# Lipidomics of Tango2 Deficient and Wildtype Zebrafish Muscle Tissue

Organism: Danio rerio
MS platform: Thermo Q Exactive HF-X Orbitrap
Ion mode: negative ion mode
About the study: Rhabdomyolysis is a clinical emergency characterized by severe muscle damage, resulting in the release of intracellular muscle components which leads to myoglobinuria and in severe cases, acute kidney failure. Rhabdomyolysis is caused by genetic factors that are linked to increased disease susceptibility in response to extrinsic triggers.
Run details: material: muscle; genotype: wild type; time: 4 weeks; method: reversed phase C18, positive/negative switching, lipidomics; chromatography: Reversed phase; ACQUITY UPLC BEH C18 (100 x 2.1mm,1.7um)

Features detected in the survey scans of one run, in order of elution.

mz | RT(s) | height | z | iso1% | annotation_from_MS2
201.8020 | 67 | 9.7e6 | - | - |
237.0918 | 67 | 8.1e6 | - | - |
589.2602 | 68 | 5.4e7 | 1 | 31 |
1063.6102 | 68 | 1.3e7 | 1 | 63 |
529.2855 | 68 | 1.1e7 | 1 | 32 | C29H42FN4S2-
1181.6936 | 68 | 4.7e6 | - | - |
531.0793 | 68 | 3.2e6 | 1 | 36 |
531.3011 | 70 | 8.1e8 | 1 | 31 |
267.0742 | 70 | 5.8e7 | 1 | 11 |
599.2890 | 70 | 3.5e7 | 1 | 31 |
1085.5918 | 70 | 2.6e7 | 1 | 66 |
1101.5661 | 70 | 1.2e7 | 1 | 60 |
678.2983 | 70 | 1.1e7 | 1 | 32 |
534.3011 | 70 | 1.0e7 | 1 | 24 |
821.3655 | 70 | 7.7e6 | 1 | 36 |
667.2768 | 70 | 5.7e6 | 1 | 34 |
248.9609 | 70 | 5.4e6 | - | - |
294.0852 | 70 | 5.3e6 | 1 | 14 |
282.0851 | 70 | 4.6e6 | - | - | C10H12N5O5-
694.2721 | 70 | 4.4e6 | 1 | 42 |
325.0329 | 70 | 4.0e6 | - | - |
1180.6903 | 70 | 3.9e6 | - | - |
1194.6798 | 70 | 3.5e6 | 1 | 70 |
218.9038 | 70 | 3.2e6 | - | - |
605.2342 | 71 | 1.6e7 | 1 | 32 |
615.2627 | 71 | 1.3e7 | - | - |
684.3531 | 71 | 6.4e6 | - | - | C35H51FN7O2S2-
700.3274 | 71 | 3.8e6 | 1 | 34 |
837.3397 | 71 | 3.5e6 | 1 | 38 |
354.1390 | 74 | 3.5e7 | 1 | 18 |
649.1269 | 74 | 3.1e6 | 1 | 36 |
515.3061 | 75 | 3.7e7 | 1 | 28 |
356.1548 | 75 | 7.3e6 | 1 | 22 |
645.3638 | 75 | 4.8e6 | - | - |
759.3566 | 75 | 4.0e6 | 1 | 32 |
242.1766 | 76 | 6.6e6 | - | - |
209.1547 | 86 | 3.2e6 | 1 | 13 |
431.1849 | 101 | 3.8e6 | 1 | 24 |
265.1485 | 108 | 9.7e6 | 1 | 14 |
560.3008 | 108 | 8.8e6 | 1 | 31 | LPC 18:4, C26H46NO7P [M+HCOO]-
500.2796 | 108 | 6.7e6 | 1 | 27 |
297.1536 | 110 | 3.1e6 | - | - |
472.2479 | 114 | 7.1e6 | 1 | 24 | LPE 18:4, C23H40NO7P [M-H]-
586.3167 | 121 | 1.1e7 | 1 | 33 | LPC 20:5, C28H48NO7P [M+HCOO]-
526.2952 | 121 | 7.2e6 | 1 | 29 | C27H45NO7P-
325.1850 | 122 | 1.7e7 | 1 | 19 |
311.1694 | 123 | 1.0e7 | 1 | 20 |
309.1748 | 123 | 3.0e6 | 1 | 19 |
562.3165 | 125 | 3.3e7 | 1 | 31 | LPC 18:3, C26H48NO7P [M+HCOO]-
502.2953 | 125 | 2.7e7 | 1 | 27 | C25H45NO7P-
277.2179 | 125 | 8.4e6 | 1 | 21 |
498.2639 | 126 | 7.9e6 | 1 | 29 | LPE 20:5, C25H42NO7P [M-H]-
474.2636 | 131 | 2.3e7 | 1 | 25 | LPE 18:3, C23H42NO7P [M-H]-
528.3107 | 137 | 3.1e6 | 1 | 33 | C27H47NO7P-
612.3323 | 138 | 1.8e7 | 1 | 33 | LPC 22:6, C30H50NO7P [M+HCOO]-
552.3110 | 138 | 1.0e7 | 1 | 35 | C29H47NO7P-
538.3165 | 141 | 4.9e6 | 1 | 27 |
478.2950 | 141 | 4.2e6 | 1 | 24 | C23H45NO7P-
524.2795 | 145 | 1.4e7 | 1 | 31 | LPE 22:6, C27H44NO7P [M-H]-
588.3324 | 146 | 5.0e6 | 1 | 32 | LPC 20:4, C28H50NO7P [M+HCOO]-
293.1799 | 146 | 4.9e6 | 1 | 13 |
504.3109 | 152 | 1.5e7 | 1 | 28 | C25H47NO7P-
564.3322 | 153 | 2.0e7 | 1 | 30 | LPC 18:2, C26H50NO7P [M+HCOO]-
279.2336 | 153 | 4.8e6 | 1 | 23 |
500.2796 | 155 | 6.0e6 | 1 | 33 |
476.2793 | 162 | 1.1e7 | 1 | 27 | LPE 18:2, C23H44NO7P [M-H]-
500.1202 | 166 | 3.8e6 | 1 | 26 |
339.2006 | 169 | 5.7e6 | 1 | 21 |
476.1200 | 180 | 5.0e6 | - | - |
478.1168 | 180 | 3.3e6 | 1 | 28 |
473.2836 | 187 | 6.2e7 | 1 | 30 |
540.3322 | 188 | 2.6e7 | 1 | 27 |
255.2334 | 188 | 4.4e6 | 1 | 19 |
480.3107 | 189 | 2.4e7 | 1 | 25 |
566.3478 | 197 | 3.3e7 | 1 | 30 | LPC 18:1, C26H52NO7P [M+HCOO]-
506.3263 | 199 | 2.6e7 | 1 | 29 |
281.2492 | 199 | 8.7e6 | 1 | 20 |
526.1359 | 204 | 5.4e6 | 1 | 31 |
681.2983 | 207 | 1.9e7 | 1 | 40 |
671.2696 | 207 | 1.3e7 | 1 | 37 |
478.2951 | 211 | 3.3e7 | 1 | 25 | LPE 18:1, C23H46NO7P [M-H]-
513.3702 | 211 | 1.5e7 | 1 | 29 |
573.3918 | 211 | 1.4e7 | 1 | 29 |
288.2933 | 212 | 3.2e6 | 1 | 23 |
452.2794 | 215 | 5.2e6 | 1 | 31 | LPE 16:0, C21H44NO7P [M-H]-
546.3216 | 217 | 7.5e6 | 1 | 29 |
502.1360 | 220 | 4.8e6 | 1 | 34 |
485.3390 | 221 | 3.4e7 | 1 | 23 |
301.2180 | 229 | 5.5e6 | 1 | 18 |
462.0602 | 229 | 4.3e6 | 1 | 22 |
478.1357 | 233 | 7.6e6 | 1 | 25 |
438.0599 | 240 | 1.4e7 | 1 | 22 |
442.0536 | 240 | 3.6e6 | 1 | 23 |
377.1436 | 241 | 3.2e6 | 1 | 25 |
789.5005 | 247 | 3.7e6 | 1 | 47 |
488.0758 | 259 | 8.0e6 | 1 | 25 |
327.2338 | 259 | 7.6e6 | 1 | 26 |
619.2978 | 261 | 3.2e6 | 1 | 32 |
815.5168 | 271 | 4.3e6 | 1 | 48 |
464.0755 | 281 | 3.6e6 | 1 | 26 |
303.2337 | 281 | 3.2e6 | 1 | 23 |
508.3420 | 282 | 7.4e6 | 1 | 29 | C25H51NO7P-
568.3635 | 283 | 6.2e6 | 1 | 31 |
454.1358 | 285 | 5.3e6 | 1 | 25 |
791.5164 | 286 | 2.1e7 | 1 | 46 |
480.1514 | 293 | 1.0e7 | 1 | 25 |
407.1223 | 293 | 3.1e6 | 1 | 20 |
635.2927 | 296 | 8.7e6 | 1 | 38 |
480.3107 | 297 | 1.3e7 | 1 | 28 |
440.0755 | 297 | 6.1e6 | 1 | 24 |
487.1969 | 301 | 4.4e6 | 1 | 27 |
414.1663 | 303 | 3.5e6 | 1 | 22 |
793.5320 | 332 | 1.0e7 | 1 | 45 |
416.0756 | 357 | 1.6e7 | 1 | 20 |
355.1591 | 357 | 6.5e6 | 1 | 25 |
420.0693 | 357 | 5.0e6 | 1 | 21 |
265.1486 | 358 | 1.2e7 | 1 | 14 |
293.1800 | 358 | 4.6e6 | 1 | 14 |
309.1749 | 358 | 3.1e6 | 1 | 16 |
452.1201 | 360 | 3.1e6 | - | - |
381.1749 | 362 | 5.9e6 | 1 | 24 |
442.0913 | 365 | 2.6e7 | 1 | 22 |
446.0849 | 365 | 8.3e6 | 1 | 24 |
281.2493 | 365 | 3.7e6 | 1 | 21 |
465.3053 | 375 | 3.1e6 | 1 | 33 |
769.5319 | 379 | 1.7e7 | 1 | 48 |
795.5477 | 384 | 2.8e7 | 1 | 52 |
844.5163 | 433 | 4.1e6 | 1 | 52 |
865.5052 | 440 | 1.1e8 | 1 | 56 |
444.1069 | 440 | 2.1e7 | 1 | 22 |
797.5635 | 440 | 1.3e7 | 1 | 45 |
448.1005 | 440 | 6.6e6 | 1 | 24 |
820.5165 | 444 | 2.5e7 | 1 | 51 |
265.1486 | 444 | 1.1e7 | 1 | 12 |
283.2650 | 444 | 9.7e6 | 1 | 22 |
765.4739 | 444 | 9.5e6 | 1 | 50 | PG 36:6, C42H71O10P [M-H]-
383.1907 | 444 | 7.6e6 | 1 | 25 |
429.1553 | 444 | 5.3e6 | 1 | 21 |
293.1800 | 444 | 4.2e6 | 1 | 15 |
426.1562 | 444 | 3.7e6 | - | - |
427.1548 | 444 | 3.5e6 | - | - |
423.1569 | 444 | 3.3e6 | 1 | 18 |
760.4948 | 445 | 1.3e7 | 1 | 48 | C43H72NO8P [M-H]-
309.2807 | 445 | 3.6e6 | 1 | 19 |
870.5316 | 457 | 1.0e7 | 1 | 53 |
810.5113 | 457 | 4.4e6 | 1 | 51 |
732.4636 | 460 | 5.7e6 | 1 | 44 | PE 36:7, C41H68NO8P [M-H]-
846.5321 | 468 | 4.6e7 | 1 | 51 | PC 38:8, C46H76NO8P [M+HCOO]-
786.5106 | 468 | 2.0e7 | 1 | 50 | C45H74NO8P [M-H]-
782.4787 | 473 | 7.5e6 | 1 | 58 | PE 40:10, C45H70NO8P [M-H]-
822.5319 | 478 | 8.9e7 | 1 | 53 |
762.5103 | 478 | 4.1e7 | 1 | 50 |
796.5162 | 478 | 6.8e6 | 1 | 47 | PC 34:5, C42H74NO8P [M+HCOO]-
483.4430 | 478 | 4.0e6 | 1 | 36 |
736.4945 | 478 | 3.1e6 | 1 | 57 | C41H72NO8P [M-H]-
867.5206 | 479 | 3.2e6 | 1 | 59 | PG 44:11, C50H77O10P [M-H]-
896.5474 | 481 | 2.7e7 | 1 | 62 |
836.5262 | 481 | 1.1e7 | 1 | 54 | C49H76NO8P [M-H]-
758.4789 | 484 | 2.5e7 | 1 | 46 | PE 38:8, C43H70NO8P [M-H]-
767.4891 | 492 | 4.0e6 | 1 | 45 | PG 36:5, C42H73O10P [M-H]-
872.5472 | 493 | 7.9e7 | 1 | 51 | C48H78NO8P [M+HCOO]-
812.5267 | 493 | 3.1e7 | 1 | 50 |
808.4949 | 494 | 5.3e7 | 1 | 53 | PE 42:11, C47H72NO8P [M-H]-
734.4788 | 494 | 2.0e7 | 1 | 47 | PE 36:6, C41H70NO8P [M-H]-
848.5477 | 494 | 1.7e7 | 1 | 46 | PC 38:7, C46H78NO8P [M+HCOO]-
878.5001 | 494 | 1.2e7 | 1 | 51 |
788.5260 | 494 | 7.0e6 | 1 | 53 |
628.4635 | 498 | 7.8e6 | 1 | 37 |
796.5169 | 498 | 5.4e6 | 1 | 46 | PC 34:5, C42H74NO8P [M+HCOO]-
922.5633 | 504 | 8.6e7 | 1 | 62 |
862.5423 | 504 | 3.1e7 | 1 | 60 |
772.5162 | 505 | 5.9e6 | 1 | 45 |
712.4944 | 505 | 3.7e6 | 1 | 34 | C39H72NO8P [M-H]-
618.4789 | 506 | 3.1e6 | 1 | 38 | C34H68NO6S-
784.4946 | 508 | 6.6e7 | 1 | 51 | PE 40:9, C45H72NO8P [M-H]-
898.5633 | 508 | 2.2e7 | 1 | 63 | C51H81NO10P-
838.5444 | 508 | 7.9e6 | 1 | 54 |
810.5342 | 509 | 3.8e6 | 1 | 52 |
902.5585 | 510 | 3.9e6 | 1 | 52 |
848.5477 | 512 | 6.7e7 | 1 | 50 | PC 38:7, C46H78NO8P [M+HCOO]-
798.5318 | 512 | 3.2e7 | 1 | 49 |
788.5266 | 512 | 2.8e7 | 1 | 52 | C45H76NO8P [M-H]-
738.5104 | 512 | 1.6e7 | 1 | 46 | C41H74NO8P [M-H]-
874.5627 | 512 | 8.1e6 | 1 | 52 | PC 40:8, C48H80NO8P [M+HCOO]-
814.5423 | 512 | 4.1e6 | - | - |
1638.0580 | 514 | 5.6e6 | 1 | 105 |
855.5052 | 516 | 6.0e6 | 1 | 54 | PI 36:5, C45H77O13P [M-H]-
834.5108 | 517 | 3.3e8 | 1 | 55 | PE 44:12, C49H74NO8P [M-H]-
881.5210 | 517 | 1.6e7 | 1 | 50 | PI 38:6, C47H79O13P [M-H]-
1670.0272 | 517 | 1.1e7 | 1 | 107 |
902.4984 | 517 | 5.1e6 | 1 | 58 |
1614.0577 | 520 | 1.3e7 | 1 | 105 |
898.5632 | 520 | 1.3e7 | 1 | 57 |
838.5426 | 521 | 3.8e6 | - | - |
824.5476 | 522 | 1.4e8 | 1 | 51 | C44H78NO8P [M+HCOO]-
764.5259 | 522 | 6.6e7 | 1 | 50 |
810.5097 | 522 | 4.5e7 | 1 | 50 | PE 42:10, C47H74NO8P [M-H]-
924.5785 | 522 | 9.5e6 | 1 | 62 |
1604.0939 | 522 | 5.5e6 | 1 | 95 |
864.5570 | 524 | 3.1e6 | 1 | 45 |
760.4946 | 526 | 5.0e7 | 1 | 49 | PE 38:7, C43H72NO8P [M-H]-
857.5211 | 526 | 2.0e7 | 1 | 47 | PI 36:4, C45H79O13P [M-H]-
710.4788 | 526 | 5.0e6 | 1 | 52 |
786.5364 | 526 | 4.8e6 | 1 | 50 |
874.5629 | 533 | 9.7e7 | 1 | 52 |
814.5425 | 533 | 3.9e7 | 1 | 54 |
743.4897 | 533 | 9.8e6 | 1 | 49 | PG 34:3, C40H73O10P [M-H]-
810.5102 | 534 | 3.0e7 | 1 | 53 | PE 42:10, C47H74NO8P [M-H]-
769.5047 | 534 | 1.2e7 | 1 | 48 | PG 36:4, C42H75O10P [M-H]-
790.5420 | 534 | 1.1e7 | 1 | 56 |
659.5153 | 534 | 7.0e6 | 1 | 41 |
719.5363 | 534 | 5.5e6 | 1 | 43 | SM 32:1;O2, C37H75N2O6P [M+HCOO]-
1628.0926 | 534 | 3.4e6 | 1 | 105 |
726.5098 | 534 | 3.4e6 | - | - |
798.5319 | 536 | 6.2e7 | 1 | 49 | PC 34:4, C42H76NO8P [M+HCOO]-
738.5101 | 536 | 3.2e7 | 1 | 45 | C41H74NO8P [M-H]-
850.5630 | 536 | 2.4e7 | 1 | 52 |
593.1238 | 536 | 5.3e6 | 1 | 58 |
736.4945 | 537 | 3.1e7 | 1 | 42 | PE 36:5, C41H72NO8P [M-H]-
824.5475 | 538 | 9.1e7 | 1 | 51 |
836.5246 | 538 | 5.4e7 | 1 | 53 |
881.5208 | 538 | 8.4e6 | 1 | 51 | PI 38:6, C47H79O13P [M-H]-
1604.0923 | 538 | 3.6e6 | 1 | 89 |
904.5754 | 538 | 3.5e6 | 1 | 64 |
1616.0760 | 538 | 3.3e6 | 1 | 104 |
764.5259 | 539 | 4.4e7 | 1 | 48 |
907.5370 | 539 | 1.1e7 | 1 | 57 | PI 40:7, C49H81O13P [M-H]-
812.5501 | 541 | 1.9e7 | 1 | 46 |
752.5257 | 541 | 9.6e6 | 1 | 45 |
950.5942 | 541 | 8.5e6 | 1 | 61 |
864.5763 | 541 | 4.1e6 | 1 | 51 |
924.5785 | 543 | 8.8e6 | 1 | 58 |
869.5213 | 543 | 3.4e6 | 1 | 48 | PI 37:5, C46H79O13P [M-H]-
1151.7083 | 543 | 3.1e6 | 1 | 70 |
778.5155 | 545 | 5.7e6 | 1 | 47 |
900.5786 | 546 | 1.6e7 | 1 | 56 |
840.5587 | 546 | 7.0e6 | 1 | 48 |
774.5323 | 547 | 1.0e7 | 1 | 53 | PC 32:2, C40H76NO8P [M+HCOO]-
793.5053 | 547 | 8.3e6 | 1 | 45 | PG 38:6, C44H75O10P [M-H]-
714.5099 | 547 | 5.7e6 | 1 | 47 | C39H74NO8P [M-H]-
729.6174 | 547 | 3.7e6 | - | - |
880.5741 | 547 | 3.5e6 | 1 | 61 |
786.5102 | 549 | 1.3e8 | 1 | 52 | C45H74NO8P [M-H]-
762.5099 | 549 | 1.7e7 | 1 | 44 | PE 38:6, C43H74NO8P [M-H]-
836.5498 | 549 | 1.3e7 | 1 | 48 |
819.5210 | 549 | 4.0e6 | 1 | 36 | PG 40:7, C46H77O10P [M-H]-
710.4788 | 550 | 1.8e7 | 1 | 43 | PE 34:4, C39H70NO8P [M-H]-
876.5782 | 551 | 1.1e7 | 1 | 59 |
816.5575 | 551 | 3.8e6 | 1 | 47 |
736.4944 | 553 | 7.3e7 | 1 | 46 | PE 36:5, C41H72NO8P [M-H]-
1542.0572 | 553 | 3.2e6 | 1 | 90 |
862.5435 | 554 | 1.5e7 | 1 | 63 |
918.5901 | 554 | 1.4e7 | 1 | 57 |
857.5210 | 554 | 1.2e7 | 1 | 43 |
858.5687 | 554 | 5.3e6 | 1 | 59 |
1516.0423 | 554 | 4.9e6 | 1 | 101 |
744.4994 | 554 | 4.6e6 | - | - |
721.4835 | 554 | 4.0e6 | 1 | 40 | C41H70O8P-
883.5366 | 555 | 2.5e7 | 1 | 53 | PI 38:5, C47H81O13P [M-H]-
747.4986 | 555 | 3.3e6 | - | - |
824.5474 | 556 | 2.3e8 | 1 | 49 | PC 36:5, C44H78NO8P [M+HCOO]-
764.5258 | 556 | 1.1e8 | 1 | 48 |
836.5249 | 556 | 2.4e7 | 1 | 52 | PE 44:11, C49H76NO8P [M-H]-
1630.1097 | 556 | 1.4e7 | 1 | 88 |
1604.0936 | 556 | 1.1e7 | 1 | 103 |
673.5303 | 556 | 3.2e6 | 1 | 52 |
850.5630 | 558 | 1.6e8 | 1 | 51 | C46H80NO8P [M+HCOO]-
790.5420 | 558 | 6.2e7 | 1 | 51 |
1656.1257 | 558 | 4.5e6 | 1 | 95 |
1618.0913 | 558 | 3.4e6 | 1 | 71 |
757.5524 | 558 | 3.2e6 | 1 | 53 | C41H78N2O8P-
930.5890 | 559 | 7.3e6 | 1 | 50 |
1580.0936 | 559 | 3.4e6 | 1 | 99 |
557.1096 | 559 | 3.4e6 | 1 | 37 |
812.5245 | 560 | 3.2e7 | 1 | 51 |
833.5202 | 562 | 3.0e6 | - | - | PI 34:2, C43H79O13P [M-H]-
894.5905 | 563 | 9.2e6 | 1 | 58 |
834.5687 | 563 | 3.7e6 | 1 | 49 |
697.4826 | 563 | 3.4e6 | - | - |
800.5473 | 564 | 3.2e8 | 1 | 49 | PC 34:3, C42H78NO8P [M+HCOO]-
740.5258 | 564 | 1.5e8 | 1 | 46 |
1556.0943 | 564 | 2.0e7 | 1 | 94 |
705.5574 | 564 | 7.7e6 | 1 | 48 |
723.4995 | 564 | 4.2e6 | - | - |
1582.1097 | 566 | 3.3e7 | 1 | 98 |
765.5783 | 566 | 8.4e6 | - | - |
859.5367 | 566 | 7.7e6 | 1 | 46 | PI 36:3, C45H81O13P [M-H]-
826.5630 | 567 | 3.3e8 | 1 | 50 |
766.5415 | 567 | 1.5e8 | 1 | 48 | C43H78NO8P [M-H]-
1608.1248 | 567 | 1.9e7 | 1 | 97 |
774.5089 | 567 | 6.6e6 | 1 | 42 | PE 39:7, C44H74NO8P [M-H]-
830.5361 | 567 | 3.5e6 | - | - |
1518.0583 | 570 | 9.7e6 | 1 | 110 |
762.5099 | 571 | 1.3e8 | 1 | 47 | PE 38:6, C43H74NO8P [M-H]-
736.4946 | 571 | 8.3e7 | 1 | 50 | PE 36:5, C41H72NO8P [M-H]-
883.5366 | 571 | 4.8e7 | 1 | 51 | PI 38:5, C47H81O13P [M-H]-
745.5059 | 572 | 7.1e6 | 1 | 54 | PG 34:2, C40H75O10P [M-H]-
732.5657 | 572 | 4.7e6 | 1 | 42 |
1542.0567 | 572 | 4.5e6 | 1 | 88 |
842.5358 | 572 | 3.9e6 | - | - |
944.6051 | 573 | 2.8e7 | 1 | 58 |
838.5658 | 573 | 2.4e7 | 1 | 52 | C46H81NO10P-
778.5414 | 573 | 1.2e7 | 1 | 52 |
884.5843 | 573 | 9.6e6 | 1 | 51 |
1568.0742 | 573 | 9.4e6 | 1 | 112 |
866.5940 | 573 | 5.1e6 | 1 | 41 |
770.5148 | 575 | 1.4e7 | - | - |
557.1096 | 575 | 7.1e6 | 1 | 30 |
1632.1253 | 575 | 6.2e6 | 1 | 118 |
788.5487 | 575 | 6.0e6 | 1 | 51 |
1594.0952 | 575 | 4.1e6 | 1 | 108 |
1644.1235 | 575 | 3.6e6 | 1 | 120 |
401.0872 | 575 | 3.4e6 | - | - |
1455.2652 | 575 | 3.2e6 | 1 | 97 |
850.5630 | 576 | 4.6e8 | 1 | 52 | PC 38:6, C46H80NO8P [M+HCOO]-
790.5416 | 576 | 2.0e8 | 1 | 53 | C45H78NO8P [M-H]-
1656.1270 | 576 | 3.0e7 | 1 | 115 |
728.5259 | 576 | 4.5e6 | 1 | 51 | C40H76NO8P [M-H]-
840.5314 | 576 | 3.9e6 | 1 | 57 |
703.5418 | 576 | 3.8e6 | - | - |
876.5784 | 577 | 1.5e8 | 1 | 56 |
1682.1422 | 577 | 1.8e7 | 1 | 115 |
816.5578 | 579 | 6.1e7 | 1 | 53 |
1708.1570 | 579 | 3.7e6 | 1 | 98 |
712.4944 | 580 | 2.0e8 | 1 | 45 | PE 34:3, C39H72NO8P [M-H]-
859.5366 | 580 | 4.0e7 | 1 | 50 | PI 36:3, C45H81O13P [M-H]-
795.5206 | 580 | 1.9e7 | 1 | 67 | PG 38:5, C44H77O10P [M-H]-
806.5370 | 580 | 1.9e7 | 1 | 49 |
1544.0734 | 580 | 1.9e7 | 1 | 93 |
829.5690 | 580 | 1.1e7 | 1 | 29 |
724.4945 | 580 | 1.1e7 | 1 | 45 | PE 35:4, C40H72NO8P [M-H]-
885.5501 | 580 | 9.2e6 | 1 | 51 |
1570.0872 | 580 | 9.2e6 | 1 | 105 |
793.5573 | 580 | 7.8e6 | - | - |
218.8759 | 580 | 5.5e6 | - | - |
838.4368 | 580 | 5.1e6 | 1 | 69 |
854.5826 | 580 | 4.8e6 | - | - |
694.4839 | 580 | 4.6e6 | - | - |
786.5114 | 580 | 4.1e6 | - | - |
1620.1203 | 580 | 3.3e6 | 1 | 101 |
738.5102 | 581 | 6.1e8 | 1 | 46 |
771.5203 | 581 | 7.6e7 | 1 | 52 | PG 36:3, C42H77O10P [M-H]-
864.5568 | 581 | 4.8e7 | 1 | 64 |
871.5365 | 581 | 2.2e7 | 1 | 50 | PI 37:4, C46H81O13P [M-H]-
797.5345 | 581 | 1.3e7 | 1 | 42 |
265.1485 | 581 | 6.7e6 | 1 | 16 |
733.5047 | 581 | 5.3e6 | 1 | 38 | C39H75O10P [M-H]-
925.4451 | 581 | 3.9e6 | 1 | 56 |
277.2178 | 581 | 3.9e6 | - | - |
563.2296 | 581 | 3.4e6 | - | - |
744.4990 | 581 | 3.2e6 | - | - |
750.5080 | 582 | 1.2e7 | - | - |
806.4993 | 582 | 3.9e6 | 1 | 51 |
1478.0270 | 582 | 3.3e6 | 1 | 85 |
740.5491 | 584 | 3.4e8 | 1 | 43 |
814.5647 | 584 | 4.7e7 | 1 | 49 |
754.5414 | 584 | 2.3e7 | 1 | 49 | C42H78NO8P [M-H]-
822.5701 | 584 | 4.9e6 | 1 | 56 |
1508.0733 | 584 | 4.7e6 | 1 | 96 |
779.5946 | 584 | 4.3e6 | 1 | 44 |
719.5743 | 584 | 4.0e6 | 1 | 39 |
840.4755 | 584 | 3.7e6 | 1 | 51 |
856.5518 | 585 | 1.4e7 | 1 | 52 |
882.5899 | 585 | 7.4e6 | 1 | 57 |
902.5943 | 585 | 7.1e6 | 1 | 52 |
810.5680 | 589 | 3.0e7 | 1 | 49 |
690.5101 | 589 | 1.7e7 | 1 | 44 |
836.5832 | 589 | 7.2e6 | - | - |
920.6063 | 589 | 6.2e6 | 1 | 52 |
1611.2862 | 589 | 5.3e6 | 1 | 95 |
401.0874 | 589 | 4.1e6 | 1 | 21 |
732.4995 | 589 | 4.0e6 | - | - |
830.4990 | 589 | 3.7e6 | 1 | 41 |
713.1323 | 589 | 3.2e6 | 1 | 47 |
909.5526 | 590 | 3.1e7 | 1 | 58 | PI 40:6, C49H83O13P [M-H]-
750.5374 | 590 | 2.6e7 | 1 | 42 |
1552.0416 | 590 | 1.3e7 | 1 | 87 |
1526.0256 | 590 | 1.1e7 | 1 | 94 |
557.1096 | 590 | 1.1e7 | 1 | 32 |
1468.0395 | 590 | 5.2e6 | 1 | 94 |
1532.0784 | 590 | 4.6e6 | 1 | 81 |
327.2336 | 590 | 4.0e6 | 1 | 24 |
1578.0575 | 590 | 3.8e6 | 1 | 93 |
841.5854 | 590 | 3.2e6 | - | - |
762.5102 | 591 | 4.5e8 | 1 | 48 | PE 38:6, C43H74NO8P [M-H]-
788.5257 | 591 | 2.9e8 | 1 | 52 |
1570.0874 | 591 | 1.4e7 | 1 | 99 |
1494.0559 | 591 | 1.1e7 | 1 | 107 |
1544.0732 | 591 | 1.0e7 | 1 | 108 |
1582.0879 | 591 | 5.3e6 | 1 | 86 |
826.5631 | 592 | 1.1e8 | 1 | 50 |
766.5419 | 592 | 5.0e7 | 1 | 48 |
1520.0723 | 592 | 1.1e7 | 1 | 96 |
1465.0785 | 592 | 9.2e6 | 1 | 91 |
1596.1106 | 592 | 7.0e6 | 1 | 112 |
1027.8691 | 592 | 6.8e6 | 1 | 63 |
1608.1136 | 592 | 5.5e6 | 1 | 103 |
1558.1003 | 592 | 5.3e6 | 1 | 109 |
776.5474 | 594 | 1.0e8 | 1 | 44 |
852.5786 | 594 | 8.7e7 | 1 | 54 |
